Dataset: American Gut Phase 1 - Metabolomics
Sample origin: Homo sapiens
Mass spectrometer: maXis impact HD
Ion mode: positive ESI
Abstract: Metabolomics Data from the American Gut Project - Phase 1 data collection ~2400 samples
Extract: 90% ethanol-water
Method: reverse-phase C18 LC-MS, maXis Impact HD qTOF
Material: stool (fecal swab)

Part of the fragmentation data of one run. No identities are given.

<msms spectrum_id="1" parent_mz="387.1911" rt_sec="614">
<peak_list>
  <Peak peak_mz="80.949" height="23"/>
  <Peak peak_mz="219.097" height="19"/>
  <Peak peak_mz="252.976" height="21"/>
  <Peak peak_mz="267.231" height="39"/>
  <Peak peak_mz="270.951" height="19"/>
  <Peak peak_mz="317.210" height="28"/>
  <Peak peak_mz="321.148" height="22"/>
  <Peak peak_mz="322.256" height="27"/>
  <Peak peak_mz="341.190" height="100"/>
  <Peak peak_mz="342.194" height="19"/>
  <Peak peak_mz="372.212" height="27"/>
  <Peak peak_mz="385.256" height="93"/>
  <Peak peak_mz="385.280" height="91"/>
</peak_list>
</msms>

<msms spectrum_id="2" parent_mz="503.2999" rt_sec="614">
<peak_list>
  <Peak peak_mz="216.986" height="30"/>
  <Peak peak_mz="242.925" height="31"/>
  <Peak peak_mz="437.192" height="30"/>
  <Peak peak_mz="451.170" height="40"/>
  <Peak peak_mz="456.983" height="37"/>
  <Peak peak_mz="457.272" height="55"/>
  <Peak peak_mz="458.281" height="55"/>
  <Peak peak_mz="459.275" height="37"/>
  <Peak peak_mz="459.367" height="35"/>
  <Peak peak_mz="487.320" height="33"/>
  <Peak peak_mz="489.009" height="30"/>
  <Peak peak_mz="501.250" height="36"/>
  <Peak peak_mz="501.340" height="77"/>
  <Peak peak_mz="501.378" height="100"/>
</peak_list>
</msms>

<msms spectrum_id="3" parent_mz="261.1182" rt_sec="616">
<peak_list>
  <Peak peak_mz="131.067" height="100"/>
  <Peak peak_mz="161.596" height="73"/>
  <Peak peak_mz="189.126" height="85"/>
</peak_list>
</msms>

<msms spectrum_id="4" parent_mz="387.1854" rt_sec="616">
<peak_list>
  <Peak peak_mz="90.975" height="12"/>
  <Peak peak_mz="143.011" height="18"/>
  <Peak peak_mz="286.976" height="23"/>
  <Peak peak_mz="287.150" height="22"/>
  <Peak peak_mz="319.080" height="12"/>
  <Peak peak_mz="339.341" height="19"/>
  <Peak peak_mz="341.190" height="57"/>
  <Peak peak_mz="342.196" height="16"/>
  <Peak peak_mz="345.082" height="12"/>
  <Peak peak_mz="345.950" height="18"/>
  <Peak peak_mz="372.240" height="16"/>
  <Peak peak_mz="373.244" height="14"/>
  <Peak peak_mz="385.257" height="100"/>
  <Peak peak_mz="385.289" height="23"/>
</peak_list>
</msms>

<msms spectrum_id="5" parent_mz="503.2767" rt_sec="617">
<peak_list>
  <Peak peak_mz="111.042" height="3"/>
  <Peak peak_mz="353.230" height="3"/>
  <Peak peak_mz="386.279" height="5"/>
  <Peak peak_mz="400.849" height="4"/>
  <Peak peak_mz="415.238" height="4"/>
  <Peak peak_mz="418.984" height="4"/>
  <Peak peak_mz="437.205" height="4"/>
  <Peak peak_mz="457.116" height="4"/>
  <Peak peak_mz="457.273" height="4"/>
  <Peak peak_mz="463.813" height="4"/>
  <Peak peak_mz="501.205" height="4"/>
  <Peak peak_mz="501.336" height="19"/>
  <Peak peak_mz="503.282" height="100"/>
</peak_list>
</msms>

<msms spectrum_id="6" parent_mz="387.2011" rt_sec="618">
<peak_list>
  <Peak peak_mz="207.214" height="6"/>
  <Peak peak_mz="217.010" height="6"/>
  <Peak peak_mz="256.013" height="6"/>
  <Peak peak_mz="280.098" height="7"/>
  <Peak peak_mz="284.156" height="6"/>
  <Peak peak_mz="311.297" height="6"/>
  <Peak peak_mz="341.194" height="14"/>
  <Peak peak_mz="378.007" height="7"/>
  <Peak peak_mz="384.289" height="7"/>
  <Peak peak_mz="385.181" height="7"/>
  <Peak peak_mz="385.224" height="14"/>
  <Peak peak_mz="385.255" height="23"/>
  <Peak peak_mz="385.290" height="23"/>
  <Peak peak_mz="387.196" height="100"/>
</peak_list>
</msms>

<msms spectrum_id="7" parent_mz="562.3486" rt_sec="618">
<peak_list>
  <Peak peak_mz="175.147" height="11"/>
  <Peak peak_mz="235.210" height="9"/>
  <Peak peak_mz="263.238" height="10"/>
  <Peak peak_mz="282.281" height="27"/>
  <Peak peak_mz="310.312" height="17"/>
  <Peak peak_mz="515.316" height="30"/>
  <Peak peak_mz="516.324" height="12"/>
  <Peak peak_mz="519.262" height="17"/>
  <Peak peak_mz="520.263" height="17"/>
  <Peak peak_mz="559.382" height="100"/>
  <Peak peak_mz="559.443" height="10"/>
  <Peak peak_mz="559.515" height="18"/>
  <Peak peak_mz="559.876" height="12"/>
  <Peak peak_mz="560.380" height="41"/>
</peak_list>
</msms>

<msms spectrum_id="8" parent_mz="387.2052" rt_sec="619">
<peak_list>
  <Peak peak_mz="177.064" height="4"/>
  <Peak peak_mz="219.030" height="4"/>
  <Peak peak_mz="235.101" height="3"/>
  <Peak peak_mz="259.118" height="4"/>
  <Peak peak_mz="283.150" height="3"/>
  <Peak peak_mz="304.086" height="3"/>
  <Peak peak_mz="341.192" height="7"/>
  <Peak peak_mz="385.181" height="6"/>
  <Peak peak_mz="385.223" height="3"/>
  <Peak peak_mz="385.262" height="19"/>
  <Peak peak_mz="385.335" height="3"/>
  <Peak peak_mz="387.200" height="100"/>
</peak_list>
</msms>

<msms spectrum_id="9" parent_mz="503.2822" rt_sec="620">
<peak_list>
  <Peak peak_mz="91.055" height="6"/>
  <Peak peak_mz="119.085" height="5"/>
  <Peak peak_mz="124.930" height="4"/>
  <Peak peak_mz="140.065" height="4"/>
  <Peak peak_mz="203.140" height="4"/>
  <Peak peak_mz="298.129" height="5"/>
  <Peak peak_mz="305.248" height="7"/>
  <Peak peak_mz="307.161" height="4"/>
  <Peak peak_mz="353.223" height="4"/>
  <Peak peak_mz="399.324" height="4"/>
  <Peak peak_mz="457.275" height="8"/>
  <Peak peak_mz="458.277" height="10"/>
  <Peak peak_mz="501.337" height="9"/>
  <Peak peak_mz="503.285" height="100"/>
</peak_list>
</msms>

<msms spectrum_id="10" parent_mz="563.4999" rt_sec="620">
<peak_list>
  <Peak peak_mz="154.135" height="8"/>
  <Peak peak_mz="283.274" height="7"/>
  <Peak peak_mz="284.261" height="6"/>
  <Peak peak_mz="284.282" height="8"/>
  <Peak peak_mz="310.316" height="22"/>
  <Peak peak_mz="347.224" height="7"/>
  <Peak peak_mz="496.875" height="6"/>
  <Peak peak_mz="515.317" height="23"/>
  <Peak peak_mz="516.331" height="8"/>
  <Peak peak_mz="519.262" height="14"/>
  <Peak peak_mz="521.270" height="6"/>
  <Peak peak_mz="545.501" height="8"/>
  <Peak peak_mz="560.383" height="27"/>
  <Peak peak_mz="561.326" height="100"/>
</peak_list>
</msms>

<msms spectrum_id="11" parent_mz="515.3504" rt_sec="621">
<peak_list>
  <Peak peak_mz="115.962" height="5"/>
  <Peak peak_mz="137.131" height="4"/>
  <Peak peak_mz="279.183" height="6"/>
  <Peak peak_mz="283.264" height="4"/>
  <Peak peak_mz="292.996" height="4"/>
  <Peak peak_mz="304.108" height="3"/>
  <Peak peak_mz="312.935" height="3"/>
  <Peak peak_mz="427.268" height="4"/>
  <Peak peak_mz="474.995" height="4"/>
  <Peak peak_mz="510.692" height="3"/>
  <Peak peak_mz="512.390" height="6"/>
  <Peak peak_mz="513.300" height="6"/>
  <Peak peak_mz="513.399" height="5"/>
  <Peak peak_mz="515.356" height="100"/>
</peak_list>
</msms>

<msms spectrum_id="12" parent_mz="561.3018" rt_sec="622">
<peak_list>
  <Peak peak_mz="282.277" height="6"/>
  <Peak peak_mz="326.095" height="7"/>
  <Peak peak_mz="345.146" height="4"/>
  <Peak peak_mz="399.217" height="5"/>
  <Peak peak_mz="457.273" height="6"/>
  <Peak peak_mz="458.259" height="6"/>
  <Peak peak_mz="515.320" height="8"/>
  <Peak peak_mz="519.267" height="16"/>
  <Peak peak_mz="520.268" height="4"/>
  <Peak peak_mz="523.259" height="7"/>
  <Peak peak_mz="558.736" height="5"/>
  <Peak peak_mz="559.288" height="4"/>
  <Peak peak_mz="559.383" height="100"/>
  <Peak peak_mz="559.522" height="17"/>
</peak_list>
</msms>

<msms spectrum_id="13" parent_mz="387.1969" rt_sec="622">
<peak_list>
  <Peak peak_mz="84.046" height="5"/>
  <Peak peak_mz="134.086" height="2"/>
  <Peak peak_mz="184.977" height="3"/>
  <Peak peak_mz="289.064" height="3"/>
  <Peak peak_mz="295.187" height="3"/>
  <Peak peak_mz="319.010" height="2"/>
  <Peak peak_mz="341.196" height="7"/>
  <Peak peak_mz="342.196" height="3"/>
  <Peak peak_mz="385.221" height="2"/>
  <Peak peak_mz="385.251" height="7"/>
  <Peak peak_mz="385.297" height="11"/>
  <Peak peak_mz="387.199" height="100"/>
</peak_list>
</msms>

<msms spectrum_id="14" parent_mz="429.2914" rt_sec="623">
<peak_list>
  <Peak peak_mz="131.006" height="6"/>
  <Peak peak_mz="150.987" height="7"/>
  <Peak peak_mz="187.123" height="8"/>
  <Peak peak_mz="190.968" height="8"/>
  <Peak peak_mz="216.905" height="7"/>
  <Peak peak_mz="226.950" height="5"/>
  <Peak peak_mz="257.001" height="6"/>
  <Peak peak_mz="302.962" height="6"/>
  <Peak peak_mz="407.018" height="6"/>
  <Peak peak_mz="415.247" height="7"/>
  <Peak peak_mz="425.213" height="6"/>
  <Peak peak_mz="427.245" height="8"/>
  <Peak peak_mz="427.301" height="100"/>
  <Peak peak_mz="427.342" height="9"/>
</peak_list>
</msms>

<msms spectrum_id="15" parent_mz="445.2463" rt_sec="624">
<peak_list>
  <Peak peak_mz="187.033" height="4"/>
  <Peak peak_mz="226.955" height="8"/>
  <Peak peak_mz="273.718" height="5"/>
  <Peak peak_mz="289.089" height="3"/>
  <Peak peak_mz="295.181" height="4"/>
  <Peak peak_mz="353.237" height="4"/>
  <Peak peak_mz="374.975" height="3"/>
  <Peak peak_mz="399.233" height="8"/>
  <Peak peak_mz="403.683" height="3"/>
  <Peak peak_mz="441.730" height="3"/>
  <Peak peak_mz="443.050" height="4"/>
  <Peak peak_mz="443.296" height="11"/>
  <Peak peak_mz="443.337" height="16"/>
  <Peak peak_mz="445.240" height="100"/>
</peak_list>
</msms>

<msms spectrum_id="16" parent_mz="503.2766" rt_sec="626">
<peak_list>
  <Peak peak_mz="124.927" height="38"/>
  <Peak peak_mz="162.988" height="57"/>
  <Peak peak_mz="332.970" height="46"/>
  <Peak peak_mz="419.077" height="67"/>
  <Peak peak_mz="435.257" height="44"/>
  <Peak peak_mz="436.985" height="32"/>
  <Peak peak_mz="437.191" height="48"/>
  <Peak peak_mz="437.250" height="32"/>
  <Peak peak_mz="457.283" height="100"/>
  <Peak peak_mz="500.300" height="33"/>
  <Peak peak_mz="500.389" height="51"/>
  <Peak peak_mz="501.211" height="63"/>
  <Peak peak_mz="501.336" height="87"/>
  <Peak peak_mz="501.383" height="71"/>
</peak_list>
</msms>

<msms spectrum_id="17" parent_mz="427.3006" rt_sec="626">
<peak_list>
  <Peak peak_mz="90.975" height="4"/>
  <Peak peak_mz="122.982" height="6"/>
  <Peak peak_mz="137.095" height="5"/>
  <Peak peak_mz="220.952" height="5"/>
  <Peak peak_mz="244.135" height="4"/>
  <Peak peak_mz="270.044" height="6"/>
  <Peak peak_mz="321.205" height="4"/>
  <Peak peak_mz="380.301" height="5"/>
  <Peak peak_mz="387.269" height="5"/>
  <Peak peak_mz="399.123" height="6"/>
  <Peak peak_mz="424.490" height="4"/>
  <Peak peak_mz="425.151" height="5"/>
  <Peak peak_mz="425.790" height="5"/>
  <Peak peak_mz="427.302" height="100"/>
</peak_list>
</msms>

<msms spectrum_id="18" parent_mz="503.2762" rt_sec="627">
<peak_list>
  <Peak peak_mz="154.082" height="4"/>
  <Peak peak_mz="173.019" height="3"/>
  <Peak peak_mz="173.075" height="4"/>
  <Peak peak_mz="186.141" height="3"/>
  <Peak peak_mz="298.180" height="6"/>
  <Peak peak_mz="357.221" height="5"/>
  <Peak peak_mz="400.254" height="4"/>
  <Peak peak_mz="416.953" height="3"/>
  <Peak peak_mz="457.283" height="7"/>
  <Peak peak_mz="459.360" height="3"/>
  <Peak peak_mz="495.587" height="5"/>
  <Peak peak_mz="500.266" height="3"/>
  <Peak peak_mz="501.343" height="9"/>
  <Peak peak_mz="503.283" height="100"/>
</peak_list>
</msms>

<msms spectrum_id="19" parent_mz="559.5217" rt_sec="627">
<peak_list>
  <Peak peak_mz="145.086" height="3"/>
  <Peak peak_mz="201.165" height="2"/>
  <Peak peak_mz="261.164" height="2"/>
  <Peak peak_mz="351.078" height="2"/>
  <Peak peak_mz="352.272" height="2"/>
  <Peak peak_mz="372.811" height="3"/>
  <Peak peak_mz="425.075" height="2"/>
  <Peak peak_mz="515.306" height="4"/>
  <Peak peak_mz="516.319" height="3"/>
  <Peak peak_mz="519.264" height="9"/>
  <Peak peak_mz="521.262" height="5"/>
  <Peak peak_mz="557.182" height="2"/>
  <Peak peak_mz="557.371" height="9"/>
  <Peak peak_mz="559.517" height="100"/>
</peak_list>
</msms>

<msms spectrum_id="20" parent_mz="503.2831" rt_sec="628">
<peak_list>
  <Peak peak_mz="119.975" height="6"/>
  <Peak peak_mz="121.100" height="7"/>
  <Peak peak_mz="218.914" height="6"/>
  <Peak peak_mz="223.099" height="7"/>
  <Peak peak_mz="370.231" height="7"/>
  <Peak peak_mz="387.219" height="8"/>
  <Peak peak_mz="393.228" height="8"/>
  <Peak peak_mz="441.369" height="7"/>
  <Peak peak_mz="453.696" height="5"/>
  <Peak peak_mz="457.276" height="15"/>
  <Peak peak_mz="500.414" height="6"/>
  <Peak peak_mz="501.339" height="15"/>
  <Peak peak_mz="501.383" height="5"/>
  <Peak peak_mz="503.284" height="100"/>
</peak_list>
</msms>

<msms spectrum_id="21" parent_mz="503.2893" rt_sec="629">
<peak_list>
  <Peak peak_mz="133.101" height="5"/>
  <Peak peak_mz="261.143" height="4"/>
  <Peak peak_mz="349.024" height="4"/>
  <Peak peak_mz="381.465" height="5"/>
  <Peak peak_mz="418.977" height="5"/>
  <Peak peak_mz="437.193" height="9"/>
  <Peak peak_mz="457.280" height="12"/>
  <Peak peak_mz="458.281" height="4"/>
  <Peak peak_mz="486.448" height="4"/>
  <Peak peak_mz="500.363" height="5"/>
  <Peak peak_mz="500.992" height="5"/>
  <Peak peak_mz="501.332" height="9"/>
  <Peak peak_mz="501.370" height="14"/>
  <Peak peak_mz="503.284" height="100"/>
</peak_list>
</msms>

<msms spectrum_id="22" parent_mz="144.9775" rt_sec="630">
<peak_list>
  <Peak peak_mz="121.965" height="100"/>
  <Peak peak_mz="131.961" height="29"/>
  <Peak peak_mz="144.981" height="25"/>
</peak_list>
</msms>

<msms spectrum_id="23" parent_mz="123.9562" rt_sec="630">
<peak_list>
  <Peak peak_mz="100.949" height="48"/>
  <Peak peak_mz="105.955" height="52"/>
  <Peak peak_mz="121.964" height="100"/>
</peak_list>
</msms>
